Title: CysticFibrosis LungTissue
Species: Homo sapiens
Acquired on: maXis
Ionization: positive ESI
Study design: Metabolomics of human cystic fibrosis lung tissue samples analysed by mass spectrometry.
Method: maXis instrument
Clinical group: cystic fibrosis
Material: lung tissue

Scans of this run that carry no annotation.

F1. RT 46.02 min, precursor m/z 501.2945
M/Z	Rel. Int.
163.9985	11.8
192.9564	18.9
195.0034	48.9
195.0392	11.6
341.3042	100.0
342.2971	25.4
381.2941	25.7
443.2450	20.2
443.3568	15.1
444.2513	18.6
458.0693	15.4
461.2658	95.5
462.2740	27.0
487.2898	12.1

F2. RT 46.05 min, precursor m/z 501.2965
M/Z	Rel. Int.
97.1022	20.2
164.0076	18.6
176.9900	14.4
195.0060	100.0
208.1081	18.9
322.8685	31.1
341.3028	82.7
342.3028	22.8
381.3044	19.9
399.7489	15.1
402.7607	16.7
443.2557	46.8
461.2655	85.3
462.2704	33.3

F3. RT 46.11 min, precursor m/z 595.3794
M/Z	Rel. Int.
143.0677	0.8
186.0862	1.1
199.0914	1.1
214.1214	1.5
243.1164	1.0
244.1347	1.2
331.1767	1.1
465.2249	1.9
469.2588	1.0
509.2767	2.9
510.2623	1.4
526.2843	2.0
593.3781	0.9
595.3828	100.0

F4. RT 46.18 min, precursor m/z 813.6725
M/Z	Rel. Int.
146.9829	4.5
184.0733	100.0
185.0743	8.8
782.5862	5.3
783.5796	5.9
809.5275	4.0
809.5776	6.4
809.7358	3.8
810.6107	11.0
811.4840	7.3
811.5590	4.0
811.6457	12.0
813.6740	17.9

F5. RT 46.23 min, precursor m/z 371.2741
M/Z	Rel. Int.
136.1341	7.1
243.2008	7.3
268.3012	5.4
325.2337	5.1
369.3494	5.7
371.2752	100.0

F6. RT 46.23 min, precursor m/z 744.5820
M/Z	Rel. Int.
48.9365	7.1
123.1165	8.6
164.0100	11.2
166.0573	7.8
184.0732	100.0
185.0740	17.9
463.2495	7.7
601.5173	6.0
603.5297	11.5
605.4671	7.4
606.4849	5.2
704.4706	8.2
742.5352	13.0
744.5803	26.4

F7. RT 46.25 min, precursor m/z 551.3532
M/Z	Rel. Int.
140.0824	1.5
141.0521	1.4
142.0638	1.3
156.0786	2.6
171.0713	1.3
186.0896	1.8
199.0940	2.1
271.1528	1.4
287.1445	1.2
331.1762	1.1
425.2134	1.7
426.2209	1.6
465.2488	4.0
551.3549	100.0

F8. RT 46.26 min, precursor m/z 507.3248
M/Z	Rel. Int.
127.0340	9.9
142.0613	5.5
155.0693	6.4
171.0557	5.7
176.0616	7.3
186.0892	12.3
200.1133	12.0
251.9189	8.3
324.8724	4.9
504.2992	6.1
505.3125	10.9
507.3304	100.0

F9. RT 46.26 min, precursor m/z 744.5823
M/Z	Rel. Int.
55.0302	7.7
120.9686	5.2
184.0741	100.0
185.0751	10.2
186.0820	6.6
265.2519	10.3
279.2724	10.6
303.2948	7.7
601.5025	13.8
602.5092	9.5
703.4697	10.3
730.5688	5.6
740.5355	7.6
744.5838	37.6

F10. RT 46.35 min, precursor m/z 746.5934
M/Z	Rel. Int.
107.0849	5.8
120.9649	7.2
164.0125	8.5
184.0744	100.0
265.2665	4.8
279.2733	8.6
463.2042	6.9
546.3754	7.8
601.5262	9.2
605.4807	7.7
742.4697	5.7
742.5702	11.8
743.5689	15.5
744.5783	18.6

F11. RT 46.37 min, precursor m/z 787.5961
M/Z	Rel. Int.
104.1054	2.3
124.9980	4.7
184.0735	100.0
185.0778	7.3
186.0800	5.3
600.4746	2.7
730.4820	3.1
768.5364	2.4
782.5505	2.6
783.5756	17.5
783.6536	4.5
784.5793	12.1
785.5864	12.9
787.6057	14.2

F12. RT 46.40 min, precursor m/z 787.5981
M/Z	Rel. Int.
124.9997	4.5
146.9817	6.2
166.0677	2.1
167.8067	2.1
184.0735	100.0
185.0772	8.7
186.0773	5.5
247.2458	2.1
599.5096	2.4
782.5565	4.9
783.5839	14.2
784.5853	12.8
785.5889	5.9
787.6074	12.0

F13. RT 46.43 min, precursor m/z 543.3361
M/Z	Rel. Int.
104.1049	27.3
146.9816	21.7
267.3156	7.5
341.3075	13.3
408.7839	8.1
415.3659	7.5
439.7234	7.5
443.2557	11.3
487.2821	100.0
488.2724	26.9
507.5208	9.6
527.3900	8.1
540.4174	7.6
540.5236	10.6

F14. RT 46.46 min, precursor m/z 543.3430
M/Z	Rel. Int.
104.1073	42.1
146.9820	31.7
176.9856	8.0
207.0288	8.9
240.0715	8.5
289.1040	8.5
341.3002	34.1
364.3119	9.2
443.2474	12.2
446.1584	9.2
487.2790	100.0
488.2805	26.8
541.3702	8.3
543.3493	24.1

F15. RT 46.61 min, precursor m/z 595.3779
M/Z	Rel. Int.
125.0679	6.3
155.0758	5.9
340.3471	4.8
460.8004	5.3
548.8490	3.9
591.8851	4.3
593.3675	9.9
595.3841	100.0

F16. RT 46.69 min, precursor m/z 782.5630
M/Z	Rel. Int.
124.9993	2.0
146.9814	7.7
184.0744	100.0
185.0769	7.1
577.5156	2.2
599.5017	3.1
782.5675	16.3

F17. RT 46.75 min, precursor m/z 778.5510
M/Z	Rel. Int.
125.0016	2.3
146.9814	13.1
184.0739	100.0
185.0758	8.5
577.5186	3.5
599.4940	4.8
723.4846	4.5

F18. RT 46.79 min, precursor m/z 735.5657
M/Z	Rel. Int.
184.0746	100.0
184.1145	9.0
185.0683	7.0
186.0818	6.1
689.7294	8.6
731.5570	9.7
732.5574	9.7
733.4480	5.1
733.5345	5.8
733.5824	10.4
735.5637	13.2

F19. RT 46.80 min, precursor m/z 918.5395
M/Z	Rel. Int.
621.4612	36.0
677.9760	25.3
724.5093	25.9
762.6357	41.0
782.5614	100.0
783.5676	43.3
784.5484	42.7
789.9739	24.7
916.5674	29.2

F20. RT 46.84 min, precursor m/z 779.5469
M/Z	Rel. Int.
124.9961	2.4
146.9814	5.5
184.0745	100.0
185.0759	3.8
577.5292	2.7
599.4971	6.9
723.5080	2.5
724.4830	2.8

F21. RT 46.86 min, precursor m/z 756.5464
M/Z	Rel. Int.
124.9982	3.3
146.9828	3.9
184.0729	100.0
185.0721	4.3
752.4749	2.5
754.5320	2.4
756.5520	2.7

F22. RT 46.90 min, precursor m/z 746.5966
M/Z	Rel. Int.
120.9661	5.7
147.1073	4.8
159.1178	6.4
164.0089	6.4
184.0734	100.0
185.0741	6.2
265.2479	3.5
361.2694	4.2
399.2174	3.8
463.2207	3.5
605.4797	3.6
704.4805	5.8
743.5394	5.2
744.5837	13.0

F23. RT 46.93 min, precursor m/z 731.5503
M/Z	Rel. Int.
104.1055	4.3
125.0038	4.3
184.0737	100.0
185.0750	10.2
186.0774	4.7
362.2998	3.5
392.2961	4.9
729.4931	4.3
729.5652	6.0
729.9787	3.2

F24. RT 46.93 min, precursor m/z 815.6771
M/Z	Rel. Int.
150.1301	12.2
184.0734	100.0
185.0781	7.0
203.1933	7.6
621.4794	7.3
746.5730	6.7
782.5627	7.6
804.5648	7.4
811.6491	9.0
812.5274	9.5
812.6094	8.8
812.6890	12.2
813.6791	20.1
815.6719	14.2

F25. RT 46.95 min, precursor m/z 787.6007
M/Z	Rel. Int.
125.0020	3.1
146.9824	2.2
184.0755	100.0
185.0763	10.9
186.0802	2.7
783.5547	4.2
784.5776	9.8
785.5825	3.9
787.6056	6.3

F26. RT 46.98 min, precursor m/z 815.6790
M/Z	Rel. Int.
150.1273	5.4
151.1251	6.2
184.0724	100.0
185.0806	5.2
673.5173	7.3
746.4848	10.0
779.5196	7.0
782.5699	10.9
811.6258	6.7
811.6776	10.5
812.6354	15.6
813.6954	25.7
813.9945	6.3
815.6799	6.2

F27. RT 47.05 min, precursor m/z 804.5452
M/Z	Rel. Int.
146.9825	37.6
184.0739	34.1
313.2769	8.9
599.4917	19.3
601.5145	8.5
602.5155	11.1
621.4820	43.6
622.4849	17.8
624.5099	9.0
625.5228	15.9
745.4626	24.6
800.5521	7.2
802.5362	10.7
804.5562	100.0

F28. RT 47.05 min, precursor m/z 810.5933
M/Z	Rel. Int.
146.9764	25.9
184.0721	100.0
185.0773	11.5
604.5528	8.7
623.4843	8.3
625.5050	9.4
625.5192	10.9
747.5092	7.0
749.5190	8.1
806.5492	8.7
806.5736	12.3
807.5788	12.2
808.5780	31.6
810.6028	32.2

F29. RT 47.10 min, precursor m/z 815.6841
M/Z	Rel. Int.
125.0024	5.3
146.9782	7.0
150.1303	8.5
164.0082	6.4
184.0734	100.0
185.0786	8.8
198.9790	5.2
466.5428	12.6
629.5286	4.4
811.6932	6.8
812.6075	11.1
813.5286	6.5
813.6851	19.2
813.9953	7.7

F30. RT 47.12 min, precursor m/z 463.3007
M/Z	Rel. Int.
242.2911	18.2
270.3141	14.7
461.2772	13.9
463.3027	100.0
